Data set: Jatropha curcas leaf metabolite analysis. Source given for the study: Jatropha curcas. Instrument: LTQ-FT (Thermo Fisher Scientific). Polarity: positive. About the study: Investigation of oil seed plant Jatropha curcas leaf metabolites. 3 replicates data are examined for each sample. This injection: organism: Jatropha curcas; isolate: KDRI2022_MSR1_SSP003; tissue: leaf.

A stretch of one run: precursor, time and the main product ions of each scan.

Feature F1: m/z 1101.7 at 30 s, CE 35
• 339.2 3
• 391.2 3
• 485.3 13
• 486.3 6
• 504.4 6
• 598.3 4
• 607.3 10
• 632.5 3
• 647.3 31
• 665.3 100
• 745.2 3
• 891.5 4
• 892.4 7
• 970.6 4
• 988.4 4
• 1043.5 21
• 1083.7 21

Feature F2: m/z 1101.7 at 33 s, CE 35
• 339.3 6
• 485.3 18
• 486.3 7
• 607.4 11
• 632.4 6
• 647.3 36
• 665.4 100
• 745.3 4
• 873.4 3
• 891.4 8
• 892.3 9
• 970.4 5
• 1043.6 17
• 1073.6 3
• 1083.7 27

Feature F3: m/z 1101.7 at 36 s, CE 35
• 339.3 5
• 391.4 4
• 485.3 19
• 486.2 7
• 607.4 9
• 647.4 23
• 665.3 100
• 874.3 4
• 891.4 5
• 892.4 4
• 970.4 3
• 1043.5 20
• 1073.6 3
• 1083.6 30

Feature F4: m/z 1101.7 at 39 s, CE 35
• 339.3 6
• 391.2 3
• 485.3 17
• 486.3 8
• 504.2 3
• 536.4 3
• 598.2 5
• 607.2 12
• 647.4 22
• 665.3 100
• 745.3 5
• 834.4 4
• 875.3 4
• 891.5 5
• 892.4 8
• 970.4 4
• 1043.5 31
• 1083.7 35

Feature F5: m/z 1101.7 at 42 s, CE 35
• 339.2 5
• 485.3 11
• 486.2 11
• 514.3 5
• 607.5 12
• 637.4 4
• 647.3 22
• 665.4 100
• 834.2 4
• 891.4 9
• 892.4 4
• 970.4 6
• 988.4 4
• 1043.5 23
• 1083.7 25

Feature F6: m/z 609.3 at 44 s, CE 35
• 195.1 11
• 236.2 6
• 365.2 11
• 368.2 9
• 395.3 3
• 396.4 8
• 397.3 77
• 436.2 13
• 448.2 100
• 577.3 20

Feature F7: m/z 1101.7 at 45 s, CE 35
• 339.2 7
• 357.2 3
• 485.3 14
• 486.2 8
• 514.4 3
• 607.3 9
• 632.1 3
• 637.5 6
• 647.2 23
• 665.3 100
• 891.5 7
• 892.5 6
• 988.3 3
• 1043.3 24
• 1083.6 30

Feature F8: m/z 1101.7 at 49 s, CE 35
• 339.1 6
• 391.1 3
• 485.3 13
• 486.1 10
• 504.2 4
• 514.2 3
• 607.3 7
• 632.5 4
• 637.4 4
• 647.2 27
• 665.3 100
• 834.4 6
• 891.4 8
• 892.4 12
• 970.4 6
• 988.5 4
• 1043.4 23
• 1083.7 36

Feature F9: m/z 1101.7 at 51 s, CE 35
• 339.1 4
• 485.3 18
• 486.3 7
• 504.4 4
• 607.3 11
• 632.3 4
• 637.5 3
• 647.4 33
• 665.2 100
• 730.4 4
• 745.2 4
• 873.3 4
• 874.5 4
• 891.4 7
• 892.4 5
• 988.4 6
• 1043.4 20
• 1083.6 27

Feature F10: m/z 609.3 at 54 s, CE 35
• 195.1 12
• 236.2 6
• 365.2 10
• 368.3 8
• 396.4 8
• 397.2 75
• 436.3 13
• 448.2 100
• 577.3 19

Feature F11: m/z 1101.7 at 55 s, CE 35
• 372.2 3
• 391.2 4
• 485.2 14
• 486.4 5
• 504.3 7
• 607.3 8
• 647.3 28
• 665.3 100
• 745.2 6
• 834.4 4
• 891.3 5
• 892.3 6
• 1043.4 18
• 1083.5 22

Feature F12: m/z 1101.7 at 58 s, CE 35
• 339.2 3
• 485.2 14
• 486.2 7
• 504.4 5
• 514.2 5
• 607.3 11
• 632.3 5
• 647.4 23
• 665.3 100
• 745.3 4
• 892.3 6
• 970.5 6
• 988.5 6
• 1043.4 17
• 1083.6 27

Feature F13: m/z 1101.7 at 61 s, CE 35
• 339.2 6
• 391.4 4
• 485.3 16
• 486.2 7
• 504.4 5
• 514.1 4
• 607.3 9
• 632.2 3
• 647.4 26
• 665.3 100
• 745.4 4
• 891.5 6
• 892.5 4
• 970.4 4
• 988.5 4
• 1043.4 16
• 1083.7 24

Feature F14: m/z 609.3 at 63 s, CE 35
• 195.1 12
• 236.2 6
• 365.2 10
• 368.2 9
• 397.2 81
• 436.1 12
• 448.2 100
• 577.3 17
• 592.3 4

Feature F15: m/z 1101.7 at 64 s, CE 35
• 339.1 4
• 391.4 4
• 485.3 18
• 486.3 9
• 504.3 4
• 514.3 3
• 607.2 7
• 632.4 4
• 647.3 22
• 665.3 100
• 834.4 4
• 892.0 4
• 970.6 4
• 988.4 4
• 1043.3 18
• 1083.5 22

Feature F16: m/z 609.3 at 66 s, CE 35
• 195.1 12
• 236.2 6
• 365.2 12
• 368.3 8
• 396.6 8
• 397.3 68
• 436.2 14
• 448.2 100
• 577.3 19
• 592.3 3

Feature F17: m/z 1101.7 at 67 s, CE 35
• 485.3 17
• 486.3 4
• 607.2 12
• 647.4 28
• 665.3 100
• 745.2 3
• 891.4 6
• 892.4 7
• 988.5 4
• 1043.4 16
• 1083.6 33

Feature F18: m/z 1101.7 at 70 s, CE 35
• 339.2 8
• 485.4 21
• 486.4 7
• 504.3 3
• 607.3 4
• 632.2 4
• 647.3 25
• 665.3 100
• 891.5 4
• 892.3 4
• 970.4 7
• 988.4 3
• 1043.4 17
• 1083.6 28

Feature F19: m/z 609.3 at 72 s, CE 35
• 195.1 14
• 236.1 6
• 365.2 11
• 368.2 10
• 396.4 6
• 397.3 72
• 436.2 14
• 448.2 100
• 577.3 20

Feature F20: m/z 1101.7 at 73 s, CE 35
• 339.1 6
• 372.1 3
• 391.2 5
• 485.2 13
• 486.3 9
• 504.4 4
• 607.4 11
• 632.3 4
• 647.2 28
• 665.3 100
• 892.2 6
• 970.4 4
• 988.5 3
• 1043.5 15
• 1083.6 39

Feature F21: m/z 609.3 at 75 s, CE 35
• 195.1 11
• 236.1 6
• 365.2 11
• 368.3 8
• 397.2 73
• 436.1 11
• 448.2 100
• 577.3 18
• 592.3 3

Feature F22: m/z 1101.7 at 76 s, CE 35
• 339.2 6
• 485.3 15
• 486.2 9
• 504.4 4
• 514.4 3
• 607.4 11
• 632.4 5
• 647.2 34
• 665.3 100
• 745.4 4
• 891.4 11
• 892.4 6
• 970.5 6
• 1043.4 19
• 1083.6 34

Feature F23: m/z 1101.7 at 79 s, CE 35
• 339.0 8
• 372.1 4
• 391.4 5
• 485.3 15
• 486.2 7
• 514.4 5
• 536.2 5
• 607.4 12
• 632.4 4
• 647.4 25
• 665.3 100
• 712.4 3
• 891.5 11
• 892.3 7
• 970.5 10
• 988.4 5
• 1043.5 23
• 1083.7 33

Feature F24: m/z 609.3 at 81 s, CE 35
• 195.1 11
• 236.2 5
• 365.2 11
• 368.2 9
• 396.4 6
• 397.3 70
• 436.2 13
• 448.2 100
• 577.2 18

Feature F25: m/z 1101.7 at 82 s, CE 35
• 339.2 6
• 485.3 19
• 486.4 5
• 607.2 7
• 647.3 30
• 665.3 100
• 745.3 7
• 891.4 7
• 892.3 6
• 1043.4 17
• 1083.6 30

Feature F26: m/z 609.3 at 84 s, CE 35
• 195.1 13
• 236.1 6
• 365.2 11
• 368.2 10
• 396.4 5
• 397.3 75
• 436.2 14
• 448.2 100
• 577.3 22

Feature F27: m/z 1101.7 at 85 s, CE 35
• 339.2 7
• 391.4 5
• 485.4 14
• 486.3 8
• 504.4 6
• 514.4 4
• 607.3 13
• 647.3 21
• 665.3 100
• 891.4 6
• 892.4 8
• 970.5 5
• 988.6 5
• 1043.5 25
• 1083.6 36

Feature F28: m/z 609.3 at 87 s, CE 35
• 195.1 11
• 236.3 6
• 365.2 12
• 368.2 9
• 396.4 7
• 397.3 74
• 436.3 15
• 448.2 100
• 577.2 19
• 592.2 4

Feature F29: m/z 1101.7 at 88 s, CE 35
• 339.2 5
• 485.4 20
• 486.4 8
• 536.3 7
• 607.4 6
• 632.3 5
• 647.4 25
• 665.3 100
• 745.1 4
• 873.6 3
• 891.3 6
• 892.4 6
• 1043.4 19
• 1083.7 26

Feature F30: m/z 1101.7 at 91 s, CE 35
• 339.3 3
• 485.3 12
• 486.3 5
• 504.3 7
• 514.2 3
• 598.3 3
• 607.3 9
• 632.2 4
• 647.3 25
• 665.4 100
• 745.4 5
• 891.3 5
• 892.4 4
• 970.4 5
• 988.4 4
• 1043.4 19
• 1083.7 30

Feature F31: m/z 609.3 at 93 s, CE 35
• 195.0 13
• 236.2 6
• 365.2 11
• 368.2 9
• 397.3 75
• 436.2 14
• 448.2 100
• 577.3 19

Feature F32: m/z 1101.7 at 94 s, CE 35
• 339.2 7
• 485.3 17
• 486.3 5
• 504.3 4
• 514.2 4
• 598.4 3
• 607.4 9
• 632.3 4
• 647.4 22
• 665.4 100
• 745.4 3
• 891.4 5
• 892.2 8
• 970.6 4
• 1043.4 22
• 1083.5 32

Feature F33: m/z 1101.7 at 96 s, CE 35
• 485.3 15
• 486.4 6
• 504.3 6
• 514.4 4
• 536.4 3
• 598.2 5
• 607.4 11
• 647.4 28
• 665.3 100
• 859.3 3
• 891.5 11
• 892.5 8
• 970.5 5
• 988.5 3
• 1043.5 17
• 1083.6 31

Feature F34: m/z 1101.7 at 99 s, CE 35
• 339.2 3
• 485.3 14
• 486.2 9
• 607.4 11
• 647.3 29
• 665.3 100
• 834.4 3
• 891.3 8
• 892.3 7
• 988.5 7
• 1043.0 4
• 1043.6 16
• 1083.6 24

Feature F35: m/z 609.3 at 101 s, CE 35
• 195.2 12
• 236.2 6
• 365.3 10
• 368.3 9
• 395.2 3
• 396.6 11
• 397.3 69
• 436.2 13
• 448.3 100
• 577.3 18

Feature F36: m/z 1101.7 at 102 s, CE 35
• 339.2 6
• 391.3 4
• 485.3 17
• 486.3 9
• 504.3 5
• 514.3 4
• 607.4 10
• 632.3 4
• 647.3 35
• 665.3 100
• 833.3 4
• 891.4 7
• 892.2 9
• 970.5 5
• 988.3 4
• 1043.0 6
• 1043.6 11
• 1083.6 29

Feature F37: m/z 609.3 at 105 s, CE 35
• 195.2 12
• 236.1 6
• 365.2 10
• 368.2 9
• 397.2 78
• 436.2 11
• 448.2 100
• 577.3 18
• 592.3 3

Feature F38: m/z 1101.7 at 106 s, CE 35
• 391.2 3
• 485.3 12
• 486.2 7
• 607.3 11
• 632.3 6
• 647.3 18
• 665.3 100
• 891.4 6
• 892.4 5
• 970.7 3
• 988.3 3
• 1043.5 19
• 1083.6 26

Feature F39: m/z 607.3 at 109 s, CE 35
• 363.2 8
• 395.2 100
• 396.3 9

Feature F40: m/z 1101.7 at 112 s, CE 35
• 339.1 6
• 485.3 13
• 486.3 7
• 504.4 4
• 514.3 5
• 607.3 8
• 637.3 3
• 647.3 25
• 665.3 100
• 745.3 4
• 891.5 7
• 892.4 7
• 970.4 3
• 988.4 4
• 1043.5 15
• 1083.7 27

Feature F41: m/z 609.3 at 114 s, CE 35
• 195.2 12
• 236.2 7
• 365.2 11
• 368.2 11
• 397.2 83
• 436.2 12
• 448.2 100
• 577.3 18
• 592.4 3

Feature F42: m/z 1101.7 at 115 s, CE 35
• 339.2 6
• 391.3 4
• 485.3 20
• 486.3 10
• 504.2 5
• 514.4 5
• 536.1 3
• 607.3 9
• 647.4 28
• 665.3 100
• 745.5 5
• 891.3 6
• 892.2 7
• 970.4 6
• 988.6 6
• 1043.3 23
• 1083.1 4
• 1083.8 25

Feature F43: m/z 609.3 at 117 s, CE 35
• 195.0 11
• 236.2 6
• 365.2 10
• 368.3 8
• 397.2 78
• 436.2 12
• 448.2 100
• 577.3 18
• 592.3 3

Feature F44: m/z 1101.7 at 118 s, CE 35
• 339.2 6
• 485.3 10
• 486.2 5
• 607.3 6
• 632.4 4
• 647.4 25
• 665.3 100
• 891.4 8
• 892.4 5
• 970.6 3
• 988.3 4
• 1043.4 15
• 1083.5 18

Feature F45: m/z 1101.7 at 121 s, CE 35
• 339.3 3
• 391.4 3
• 485.3 11
• 486.4 7
• 514.5 4
• 607.4 12
• 632.3 5
• 647.4 31
• 665.4 100
• 834.0 5
• 873.8 4
• 891.6 4
• 892.5 7
• 970.3 5
• 988.4 4
• 1042.9 4
• 1043.6 22
• 1083.6 36

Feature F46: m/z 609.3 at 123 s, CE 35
• 174.2 3
• 195.1 14
• 236.2 5
• 365.1 12
• 368.2 8
• 396.6 6
• 397.3 76
• 436.2 14
• 448.2 100
• 577.3 20

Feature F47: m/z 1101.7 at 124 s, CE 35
• 339.3 6
• 391.3 4
• 485.3 18
• 486.3 6
• 504.4 4
• 607.3 14
• 632.3 4
• 647.4 33
• 665.2 100
• 745.5 3
• 833.4 3
• 891.4 9
• 892.5 7
• 970.5 8
• 1043.5 21
• 1083.7 25

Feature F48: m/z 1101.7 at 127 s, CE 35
• 339.1 8
• 356.9 3
• 485.3 21
• 486.3 6
• 504.4 3
• 598.4 3
• 607.1 8
• 619.4 3
• 647.4 34
• 665.3 100
• 875.3 3
• 891.4 11
• 892.3 7
• 970.4 6
• 988.5 7
• 1043.5 24
• 1083.5 28

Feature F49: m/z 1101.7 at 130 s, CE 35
• 339.2 4
• 372.3 4
• 485.3 17
• 486.1 7
• 504.3 5
• 598.5 4
• 607.4 8
• 632.1 3
• 647.4 27
• 664.7 7
• 665.4 100
• 745.3 3
• 891.3 5
• 892.4 7
• 970.5 3
• 988.5 5
• 1043.4 13
• 1083.6 24

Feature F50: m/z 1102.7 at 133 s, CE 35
• 485.4 23
• 486.3 17
• 487.3 8
• 536.3 8
• 607.4 7
• 608.4 14
• 647.2 41
• 648.4 58
• 665.3 94
• 666.3 100
• 892.5 20
• 893.5 9
• 970.9 8
• 989.1 7
• 1043.8 6
• 1044.6 33
• 1074.6 8
• 1084.6 59

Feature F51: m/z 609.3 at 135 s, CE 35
• 195.2 12
• 236.1 6
• 365.2 11
• 368.1 8
• 397.2 78
• 436.2 11
• 448.2 100
• 577.3 20

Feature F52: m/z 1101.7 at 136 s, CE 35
• 339.3 9
• 485.3 17
• 486.2 7
• 504.3 10
• 514.3 4
• 536.2 3
• 607.4 9
• 632.5 3
• 647.3 31
• 665.4 100
• 745.5 4
• 834.4 4
• 859.3 3
• 891.7 3
• 1043.4 17
• 1083.6 30

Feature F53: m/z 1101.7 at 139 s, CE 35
• 339.3 5
• 391.3 4
• 485.3 15
• 486.2 6
• 504.3 3
• 514.2 3
• 607.2 9
• 647.3 29
• 665.4 100
• 745.1 4
• 891.3 6
• 892.5 5
• 970.4 6
• 988.5 4
• 1043.4 12
• 1073.4 3
• 1083.0 4
• 1083.6 30

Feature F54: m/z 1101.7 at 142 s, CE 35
• 339.2 6
• 391.2 4
• 485.3 19
• 486.2 8
• 504.3 7
• 607.4 9
• 632.3 4
• 647.3 31
• 665.3 100
• 745.3 3
• 859.4 4
• 891.5 5
• 892.5 11
• 970.5 4
• 988.4 4
• 1043.5 18
• 1083.6 34

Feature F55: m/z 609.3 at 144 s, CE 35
• 195.1 12
• 236.2 6
• 365.2 11
• 368.3 9
• 396.4 6
• 397.3 73
• 436.2 12
• 448.2 100
• 577.3 18

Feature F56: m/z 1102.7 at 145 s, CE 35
• 339.3 12
• 485.3 12
• 486.3 24
• 487.3 9
• 505.4 5
• 598.5 8
• 607.3 13
• 647.4 28
• 648.5 42
• 665.3 81
• 666.4 100
• 746.4 6
• 892.4 13
• 893.4 5
• 971.2 8
• 989.7 7
• 1044.4 41
• 1084.6 57

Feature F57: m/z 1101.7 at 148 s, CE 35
• 339.3 5
• 357.2 3
• 485.3 18
• 486.3 8
• 504.4 4
• 514.4 3
• 607.3 8
• 647.3 32
• 665.3 100
• 712.4 4
• 875.5 3
• 891.6 7
• 892.6 4
• 970.4 7
• 1043.4 26
• 1073.7 3
• 1083.6 33

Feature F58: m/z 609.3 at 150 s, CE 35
• 195.1 12
• 236.1 5
• 365.2 12
• 368.3 9
• 396.5 9
• 397.3 69
• 436.3 13
• 448.2 100
• 577.2 19
• 592.3 3

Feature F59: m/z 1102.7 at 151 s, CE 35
• 339.4 6
• 485.5 15
• 486.3 27
• 607.2 5
• 608.4 10
• 647.2 14
• 648.4 27
• 665.3 88
• 666.3 100
• 746.7 5
• 874.9 11
• 892.5 9
• 893.5 11
• 971.4 8
• 989.5 8
• 1043.7 5
• 1044.5 30
• 1084.5 68

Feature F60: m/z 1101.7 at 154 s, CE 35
• 339.2 6
• 391.4 3
• 485.2 16
• 486.3 10
• 514.2 3
• 607.2 9
• 632.4 4
• 647.3 22
• 665.4 100
• 730.6 3
• 859.1 5
• 891.3 7
• 892.3 9
• 970.3 6
• 1043.3 19
• 1073.6 3
• 1083.6 31

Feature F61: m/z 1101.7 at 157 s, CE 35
• 339.1 7
• 485.3 14
• 486.3 6
• 607.3 13
• 619.5 3
• 632.3 4
• 647.3 22
• 665.3 100
• 834.5 3
• 891.5 3
• 892.4 4
• 970.6 5
• 988.6 5
• 1043.4 15
• 1083.7 26

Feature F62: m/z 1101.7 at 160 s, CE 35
• 339.3 4
• 485.3 21
• 486.2 7
• 504.3 8
• 514.3 3
• 598.3 4
• 607.3 14
• 647.4 28
• 665.4 100
• 745.3 3
• 891.6 8
• 892.4 8
• 970.7 5
• 988.4 6
• 1043.4 19
• 1083.5 24

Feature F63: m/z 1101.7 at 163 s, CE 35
• 391.2 7
• 485.3 13
• 486.3 6
• 504.2 7
• 514.3 4
• 536.5 3
• 607.3 10
• 632.3 3
• 647.3 24
• 665.3 100
• 745.4 7
• 833.9 3
• 891.5 7
• 892.4 7
• 970.4 10
• 988.5 3
• 1043.4 24
• 1083.6 29

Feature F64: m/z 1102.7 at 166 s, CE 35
• 485.3 15
• 486.4 15
• 487.3 5
• 598.0 4
• 607.3 4
• 608.3 9
• 647.4 22
• 648.4 18
• 665.3 60
• 666.4 100
• 891.4 4
• 892.4 9
• 893.3 8
• 971.6 7
• 989.5 10
• 1044.4 20
• 1074.7 5
• 1084.6 24

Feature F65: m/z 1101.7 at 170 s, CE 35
• 339.2 7
• 391.3 3
• 485.3 23
• 486.2 6
• 536.3 3
• 607.4 15
• 637.4 4
• 647.3 26
• 665.3 100
• 859.6 3
• 891.9 4
• 892.5 5
• 970.5 5
• 988.4 4
• 1043.4 16
• 1083.6 34

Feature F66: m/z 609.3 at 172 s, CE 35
• 195.2 13
• 236.2 7
• 365.2 11
• 368.2 8
• 396.4 9
• 397.3 74
• 436.3 13
• 448.2 100
• 577.2 19

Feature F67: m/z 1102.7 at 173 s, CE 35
• 392.3 4
• 485.4 10
• 486.3 14
• 504.3 8
• 607.4 3
• 608.3 7
• 647.4 11
• 648.4 29
• 665.3 58
• 666.4 100
• 746.3 4
• 860.1 5
• 892.5 9
• 971.5 5
• 989.9 4
• 1044.5 30
• 1074.7 7
• 1084.6 29

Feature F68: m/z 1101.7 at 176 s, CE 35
• 339.2 7
• 391.3 4
• 485.3 24
• 486.3 10
• 504.2 5
• 607.3 8
• 632.3 7
• 637.4 4
• 647.3 32
• 665.3 100
• 745.3 4
• 834.3 3
• 891.4 6
• 892.4 9
• 970.5 5
• 988.5 5
• 1043.5 22
• 1083.6 27

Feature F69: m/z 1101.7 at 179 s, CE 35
• 391.3 4
• 485.3 17
• 486.2 5
• 504.4 5
• 607.3 11
• 647.4 27
• 665.4 100
• 745.4 3
• 834.3 4
• 891.4 4
• 892.4 5
• 970.6 5
• 988.6 4
• 1043.4 19
• 1083.7 28

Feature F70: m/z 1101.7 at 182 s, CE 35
• 339.3 6
• 485.3 14
• 486.3 6
• 504.3 5
• 514.3 4
• 607.4 11
• 632.5 4
• 647.3 26
• 665.3 100
• 745.5 4
• 873.5 4
• 891.4 6
• 892.4 6
• 988.6 5
• 1043.4 23
• 1083.5 30

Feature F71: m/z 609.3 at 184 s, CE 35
• 195.1 12
• 236.2 6
• 365.2 11
• 368.2 9
• 396.5 9
• 397.3 72
• 436.2 13
• 448.2 100
• 577.3 18
• 592.3 3

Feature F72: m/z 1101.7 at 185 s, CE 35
• 339.1 3
• 485.3 14
• 486.4 12
• 504.3 4
• 536.2 3
• 598.5 3
• 607.3 12
• 647.3 26
• 665.3 100
• 745.4 3
• 891.4 8
• 892.1 7
• 892.7 5
• 988.0 4
• 1043.5 20
• 1083.6 31

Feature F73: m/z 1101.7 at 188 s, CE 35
• 339.3 6
• 391.1 3
• 485.2 22
• 486.3 6
• 504.3 4
• 536.3 5
• 607.2 11
• 632.4 3
• 647.3 25
• 665.2 100
• 891.3 6
• 892.4 10
• 988.2 4
• 1043.4 22
• 1083.6 27

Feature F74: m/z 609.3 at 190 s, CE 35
• 195.1 11
• 236.3 6
• 365.3 11
• 368.2 9
• 397.2 67
• 436.2 14
• 448.2 100
• 577.4 20
